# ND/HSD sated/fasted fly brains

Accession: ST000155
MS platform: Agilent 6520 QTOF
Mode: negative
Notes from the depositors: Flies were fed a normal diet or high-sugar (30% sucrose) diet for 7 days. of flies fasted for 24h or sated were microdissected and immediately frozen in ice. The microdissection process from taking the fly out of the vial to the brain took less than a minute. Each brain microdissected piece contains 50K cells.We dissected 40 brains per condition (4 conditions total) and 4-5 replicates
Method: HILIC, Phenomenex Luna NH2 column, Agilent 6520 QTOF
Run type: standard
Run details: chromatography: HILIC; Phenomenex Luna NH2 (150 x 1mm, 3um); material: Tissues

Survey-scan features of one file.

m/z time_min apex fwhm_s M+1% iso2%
348.854 24.40 6.2e2 13 - -
463.985 24.40 6.0e2 9 - -
381.899 24.40 5.7e2 15 - -
195.939 24.40 5.6e2 29 - -
551.810 24.41 6.8e2 7 - -
690.765 24.41 5.5e2 18 - -
157.124 24.43 1.4e3 55 - -
314.891 24.43 1.1e3 8 - -
313.904 24.43 8.3e2 31 - -
628.747 24.43 7.6e2 13 - -
538.802 24.43 6.4e2 59 - -
378.994 24.43 6.3e2 10 - -
381.905 24.43 6.0e2 8 - -
372.971 24.43 5.5e2 12 - -
354.856 24.45 1.4e3 101 - -
400.861 24.45 8.2e2 12 - -
275.015 24.45 7.0e2 9 - -
443.012 24.45 6.7e2 13 - -
491.806 24.45 6.3e2 6 - -
235.919 24.45 6.1e2 65 - -
408.828 24.45 6.0e2 12 - -
276.930 24.46 1.0e3 41 - -
551.817 24.46 8.6e2 23 - -
356.849 24.46 6.4e2 32 - -
699.790 24.46 6.3e2 8 - -
356.995 24.46 5.5e2 13 - -
330.909 24.48 1.3e3 8 - -
595.787 24.48 1.0e3 17 - -
59.015 24.48 9.0e2 29 - -
291.086 24.48 9.0e2 29 - -
295.889 24.48 6.8e2 38 - -
296.880 24.48 6.7e2 8 - -
373.864 24.48 5.6e2 14 - -
611.781 24.48 5.6e2 5 - -
212.912 24.50 1.5e3 21 - -
622.822 24.50 1.2e3 70 - -
248.970 24.50 9.0e2 7 - -
459.829 24.50 6.0e2 30 - -
199.169 24.50 5.6e2 21 - -
134.973 24.51 1.1e3 92 - -
761.768 24.51 7.3e2 14 - -
362.047 24.51 6.3e2 16 - -
1062.018 24.51 5.9e2 21 - -
120.037 24.51 5.4e2 43 - -
176.931 24.53 1.4e3 48 - -
176.044 24.53 1.2e3 37 - -
674.799 24.53 6.6e2 11 56 -
171.138 24.53 5.6e2 31 - -
442.870 24.55 1.3e3 106 - -
157.122 24.55 1.1e3 7 - -
285.045 24.55 1.1e3 37 - -
176.979 24.55 9.4e2 32 - -
252.922 24.55 8.3e2 34 - -
332.891 24.55 8.3e2 18 - -
837.739 24.55 5.8e2 16 - -
397.042 24.55 5.5e2 7 - -
272.881 24.56 1.5e3 55 - -
275.877 24.56 9.8e2 5 - -
726.786 24.56 7.1e2 61 - -
362.895 24.56 7.0e2 41 - -
762.759 24.56 6.6e2 23 - -
318.511 24.56 6.2e2 41 - -
175.956 24.56 6.1e2 18 - -
271.881 24.56 6.1e2 26 - -
431.835 24.58 1.0e3 96 - -
614.784 24.58 8.2e2 60 - -
216.913 24.58 6.3e2 12 - -
285.097 24.58 5.9e2 8 - -
598.826 24.58 5.8e2 6 - -
537.807 24.60 1.2e3 223 - -
168.962 24.60 1.0e3 7 - -
597.815 24.60 7.2e2 13 - -
417.870 24.60 6.3e2 19 - -
733.772 24.60 6.3e2 6 - -
630.793 24.61 8.9e2 80 46 51
613.785 24.61 8.9e2 58 - -
337.063 24.61 7.8e2 14 - -
623.827 24.61 6.9e2 22 - -
329.032 24.61 5.7e2 10 - -
98.953 24.63 1.2e3 85 - -
314.896 24.63 1.1e3 13 - -
759.770 24.63 8.5e2 118 - -
544.846 24.63 7.0e2 23 46 -
330.848 24.65 9.0e2 20 - -
287.911 24.65 8.0e2 104 - -
559.807 24.65 6.6e2 94 - -
654.745 24.65 6.6e2 15 - -
674.774 24.65 6.2e2 9 - -
378.988 24.65 5.9e2 20 - -
400.864 24.66 6.7e2 21 - -
373.864 24.66 5.7e2 15 - -
212.914 24.68 1.4e3 34 - -
254.957 24.68 1.1e3 21 - -
115.076 24.68 5.9e2 32 - -
442.867 24.70 1.2e3 18 - -
399.860 24.70 1.2e3 10 - -
996.003 24.70 9.1e2 10 - -
492.799 24.70 7.3e2 45 - -
338.981 24.71 1.0e3 12 - -
283.265 24.71 5.7e2 27 - -
379.909 24.73 1.1e3 169 - -
516.801 24.73 9.8e2 36 - -
733.767 24.73 6.3e2 29 - -
272.882 24.75 1.3e3 30 - -
330.906 24.75 1.2e3 16 - -
956.975 24.75 1.0e3 61 - -
699.793 24.75 8.0e2 28 - -
248.973 24.75 6.3e2 31 - -
435.086 24.75 5.6e2 39 - -
683.787 24.76 1.0e3 70 - -
672.756 24.76 1.0e3 14 57 -
432.831 24.76 9.0e2 40 - -
698.754 24.76 7.9e2 11 - -
285.101 24.76 6.0e2 11 - -
176.979 24.78 7.8e2 11 - -
382.902 24.78 5.8e2 10 - -
165.135 24.78 5.8e2 48 - -
613.781 24.80 8.2e2 36 - -
761.759 24.80 8.1e2 12 - -
492.798 24.80 8.1e2 9 - -
330.844 24.81 9.1e2 19 - -
350.855 24.81 6.7e2 10 - -
408.817 24.81 5.9e2 8 - -
397.040 24.81 5.4e2 4 - -
516.809 24.83 1.1e3 8 - -
716.759 24.83 7.7e2 133 - -
735.765 24.85 7.5e2 24 - -
543.847 24.85 6.8e2 55 - -
648.811 24.85 5.9e2 60 - -
623.818 24.86 5.4e2 24 - -
371.866 24.88 1.4e3 13 - -
655.789 24.88 1.3e3 8 - -
319.888 24.88 7.5e2 43 - -
152.929 24.90 7.5e2 7 - -
271.879 24.90 6.5e2 25 - -
177.039 24.90 6.2e2 12 - -
354.856 24.93 1.4e3 63 - -
658.786 24.93 8.6e2 10 - -
442.871 24.95 1.5e3 6 - -
212.917 24.95 1.2e3 9 - -
554.817 24.95 1.2e3 303 39 -
330.908 24.95 1.2e3 5 - -
275.018 24.95 7.9e2 6 - -
382.551 24.95 7.2e2 9 - -
762.770 24.95 6.0e2 9 - -
392.853 24.95 5.7e2 21 - -
654.751 24.95 5.6e2 16 - -
211.917 24.95 5.4e2 10 - -
157.123 24.96 1.3e3 41 - -
338.986 24.96 1.1e3 12 - -
295.884 24.96 6.1e2 8 - -
174.056 24.96 5.6e2 20 - -
640.784 24.98 9.1e2 17 - -
708.775 24.98 7.8e2 83 - -
735.773 24.98 7.4e2 43 - -
195.937 24.98 6.9e2 22 - -
248.870 24.98 6.2e2 8 - -
839.738 24.98 6.0e2 10 - -
596.814 25.00 1.4e3 12 - -
343.998 25.00 7.8e2 24 - -
698.753 25.00 5.7e2 7 - -
521.845 25.00 5.5e2 18 - -
215.913 25.00 5.5e2 5 - -
551.817 25.01 9.0e2 20 - -
285.048 25.01 8.1e2 39 - -
337.061 25.01 6.9e2 29 - -
593.771 25.01 6.0e2 8 - -
254.904 25.03 1.4e3 9 - -
208.067 25.03 7.6e2 11 - -
356.995 25.03 5.6e2 28 - -
216.913 25.05 7.9e2 12 - -
942.711 25.05 5.5e2 28 67 -
700.796 25.06 1.0e3 62 - -
595.792 25.06 9.8e2 6 - -
276.930 25.06 9.5e2 44 - -
275.881 25.06 9.5e2 33 - -
276.880 25.06 8.9e2 28 - -
254.956 25.06 8.7e2 8 - -
736.765 25.06 6.7e2 84 - -
803.770 25.06 5.7e2 33 - -
171.140 25.06 5.6e2 36 - -
655.787 25.08 1.1e3 10 - -
348.856 25.08 7.6e2 57 - -
356.846 25.08 7.5e2 25 - -
320.887 25.08 5.7e2 46 - -
417.871 25.08 5.5e2 13 - -
150.940 25.10 1.1e3 15 - -
295.889 25.10 7.1e2 31 - -
516.797 25.11 8.6e2 9 - -
340.889 25.11 5.7e2 22 - -
260.918 25.13 1.4e3 12 - -
272.879 25.13 1.1e3 9 - -
134.972 25.13 1.0e3 40 - -
621.826 25.13 8.2e2 20 - -
672.752 25.13 7.0e2 10 - -
366.892 25.13 6.5e2 13 - -
717.759 25.13 5.4e2 31 - -
176.045 25.15 1.3e3 36 - -
114.926 25.15 1.2e3 122 - -
317.890 25.15 9.6e2 65 - -
312.983 25.15 8.3e2 21 - -
581.812 25.15 7.7e2 63 - -
381.908 25.15 6.1e2 18 - -
291.081 25.16 6.1e2 17 - -
235.920 25.16 6.0e2 13 - -
674.780 25.16 5.6e2 40 - -
212.917 25.18 1.1e3 7 - -
492.799 25.18 7.8e2 19 - -
593.780 25.18 7.5e2 18 - -
208.071 25.18 7.4e2 22 - -
184.987 25.18 5.6e2 11 - -
152.932 25.20 1.1e3 76 - -
343.994 25.20 9.0e2 21 - -
330.848 25.20 8.8e2 24 - -
478.839 25.20 8.5e2 35 - -
551.817 25.20 8.4e2 10 - -
516.807 25.20 8.0e2 10 - -
255.234 25.20 7.9e2 13 - -
452.823 25.20 7.7e2 16 - -
276.877 25.20 7.5e2 11 - -
699.791 25.20 7.2e2 14 - -
313.902 25.20 7.1e2 26 - -
762.763 25.20 6.7e2 48 - -
252.924 25.20 6.0e2 10 - -
390.854 25.21 7.0e2 7 - -
193.904 25.21 6.0e2 13 - -
701.800 25.21 5.8e2 40 - -
690.762 25.23 7.1e2 51 - -
152.929 25.23 6.4e2 9 - -
374.854 25.25 1.4e3 22 - -
141.017 25.25 9.4e2 6 - -
120.039 25.25 9.1e2 13 - -
1042.045 25.25 5.8e2 7 - -
794.003 25.25 5.8e2 10 - -
174.060 25.26 5.7e2 14 - -
559.810 25.26 5.7e2 35 - -
254.956 25.28 7.5e2 9 - -
291.086 25.28 6.2e2 9 - -
372.865 25.30 1.3e3 27 - -
330.906 25.30 1.1e3 18 - -
339.895 25.30 9.4e2 9 - -
452.829 25.30 5.8e2 17 - -
177.038 25.30 5.5e2 19 - -
637.785 25.31 9.7e2 54 - -
426.023 25.33 5.6e2 20 - -
691.979 25.35 1.4e3 16 - -
595.785 25.35 1.3e3 27 - -
551.806 25.35 6.7e2 11 - -
1062.015 25.35 6.7e2 79 - -
807.990 25.35 5.9e2 28 - -
794.012 25.35 5.9e2 9 - -
1031.980 25.35 5.5e2 24 - -
255.236 25.36 1.0e3 13 - -
716.768 25.36 7.2e2 7 - -
516.815 25.38 7.4e2 9 - -
313.907 25.38 7.3e2 10 - -
699.796 25.38 6.9e2 12 - -
208.070 25.38 6.5e2 24 - -
195.940 25.38 5.7e2 13 - -
595.797 25.40 9.2e2 10 - -
168.963 25.40 8.1e2 5 - -
175.956 25.40 7.5e2 34 - -
271.881 25.40 6.6e2 17 - -
314.892 25.41 1.0e3 23 - -
337.065 25.41 5.8e2 9 - -
373.863 25.41 5.5e2 22 - -
275.880 25.43 6.2e2 19 - -
598.820 25.43 6.0e2 8 - -
233.047 25.45 8.1e2 10 - -
317.891 25.46 7.0e2 27 - -
491.799 25.46 5.8e2 4 - -
422.864 25.48 6.9e2 17 - -
283.264 25.48 6.0e2 15 - -
435.085 25.48 5.8e2 12 - -
516.804 25.51 9.3e2 10 - -
403.555 25.51 6.1e2 15 - -
296.876 25.51 5.8e2 14 - -
742.761 25.51 5.8e2 20 - -
141.016 25.53 5.7e2 28 - -
285.051 25.55 8.1e2 10 - -
176.977 25.55 6.6e2 9 - -
442.868 25.56 1.4e3 48 - -
255.232 25.56 8.9e2 17 - -
338.982 25.56 7.7e2 6 - -
597.820 25.58 6.2e2 7 - -
196.905 25.60 1.4e3 24 - -
622.824 25.60 8.7e2 11 - -
658.785 25.60 8.6e2 8 - -
459.827 25.60 5.7e2 13 - -
556.805 25.60 5.6e2 13 - -
235.922 25.61 5.8e2 25 - -
198.954 25.63 8.6e2 14 - -
253.021 25.63 7.5e2 9 - -
248.974 25.63 5.4e2 11 - -
364.889 25.65 1.1e3 32 - -
516.810 25.65 7.0e2 12 - -
432.831 25.66 7.3e2 25 - -
708.768 25.66 6.2e2 13 - -
597.808 25.66 6.1e2 11 - -
551.813 25.68 7.5e2 18 - -
339.897 25.70 1.3e3 30 - -
374.855 25.70 1.2e3 37 - -
330.909 25.70 9.9e2 16 - -
614.779 25.70 6.6e2 31 - -
408.825 25.70 6.3e2 18 - -
701.794 25.70 5.4e2 15 - -
212.915 25.71 1.4e3 36 - -
272.883 25.71 1.1e3 11 - -
640.779 25.71 1.0e3 69 23 -
492.805 25.71 7.3e2 6 - -
491.805 25.71 7.1e2 11 - -
152.931 25.71 6.7e2 16 - -
343.995 25.71 6.6e2 33 - -
698.752 25.71 6.1e2 11 - -
630.798 25.73 1.0e3 6 45 -
613.785 25.73 7.2e2 30 - -
320.887 25.73 6.1e2 28 - -
275.882 25.75 7.4e2 40 - -
983.995 25.75 5.9e2 10 - -
196.907 25.76 1.3e3 6 - -
413.858 25.78 1.3e3 11 - -
260.918 25.78 1.2e3 6 - -
330.846 25.78 6.9e2 11 - -
314.897 25.80 9.2e2 19 - -
431.837 25.80 7.6e2 12 - -
630.788 25.80 7.2e2 16 - -
208.071 25.80 6.5e2 14 - -
672.748 25.81 7.1e2 27 - -
285.098 25.81 6.6e2 24 - -
400.859 25.81 5.7e2 16 - -
733.773 25.83 6.3e2 32 - -
255.232 25.86 8.0e2 18 - -
168.962 25.86 7.0e2 10 - -
491.797 25.86 6.2e2 17 - -
716.764 25.88 7.0e2 20 - -
174.056 25.88 6.3e2 15 - -
684.781 25.90 6.2e2 12 - -
672.754 25.91 7.4e2 48 - -
726.789 25.91 6.0e2 56 - -
337.064 25.93 7.3e2 21 - -
621.828 25.93 6.2e2 10 - -
330.902 25.96 1.1e3 16 - -
735.770 25.96 8.2e2 52 - -
597.817 25.96 7.7e2 20 - -
356.847 25.96 6.1e2 39 - -
252.927 25.96 5.8e2 9 - -
317.894 25.98 5.8e2 11 - -
596.805 26.00 1.4e3 9 - -
254.954 26.00 1.1e3 6 - -
761.767 26.00 8.6e2 74 - -
114.927 26.01 1.2e3 65 - -
477.843 26.01 1.1e3 10 - -
427.029 26.01 8.4e2 9 - -
551.812 26.01 7.6e2 18 - -
702.794 26.01 5.6e2 35 - -
330.908 26.03 1.2e3 25 - -
691.969 26.03 7.4e2 9 - -
598.822 26.03 6.0e2 15 - -
654.750 26.03 5.7e2 30 - -
459.830 26.03 5.5e2 28 - -
354.959 26.03 5.5e2 6 - -
632.795 26.03 5.4e2 17 - -
208.069 26.05 8.0e2 14 - -
276.930 26.05 7.6e2 21 - -
544.841 26.05 6.6e2 16 - -
561.820 26.05 5.9e2 6 - -
285.050 26.06 8.4e2 31 - -
673.768 26.06 5.7e2 9 - -
639.783 26.08 1.3e3 95 - -
253.022 26.08 8.8e2 14 - -
319.888 26.08 6.8e2 67 - -
287.910 26.08 6.0e2 8 - -
417.871 26.08 5.8e2 27 - -
684.792 26.08 5.7e2 28 - -
622.822 26.10 1.0e3 74 - -
431.833 26.10 9.5e2 56 - -
233.042 26.10 9.0e2 6 - -
346.056 26.10 7.8e2 11 - -
736.771 26.10 6.8e2 28 - -
762.765 26.10 6.7e2 38 - -
674.793 26.10 5.9e2 8 - -
295.883 26.10 5.9e2 5 - -
655.794 26.11 1.4e3 136 - -
260.919 26.11 1.4e3 27 - -
630.796 26.11 8.4e2 17 - -
699.797 26.11 7.9e2 37 - -
698.757 26.11 7.3e2 38 - -
561.808 26.11 6.8e2 10 - -
604.810 26.11 6.3e2 33 - -
292.088 26.11 6.0e2 20 - -
581.809 26.13 8.3e2 18 - -
492.800 26.13 6.3e2 30 - -
708.769 26.13 6.0e2 25 - -
507.991 26.15 1.5e3 17 - -
734.769 26.15 1.2e3 140 - -
759.769 26.15 9.6e2 47 - -
716.762 26.15 8.8e2 27 - -
330.848 26.15 7.3e2 16 - -
168.961 26.15 7.2e2 18 - -
813.746 26.15 5.8e2 62 - -
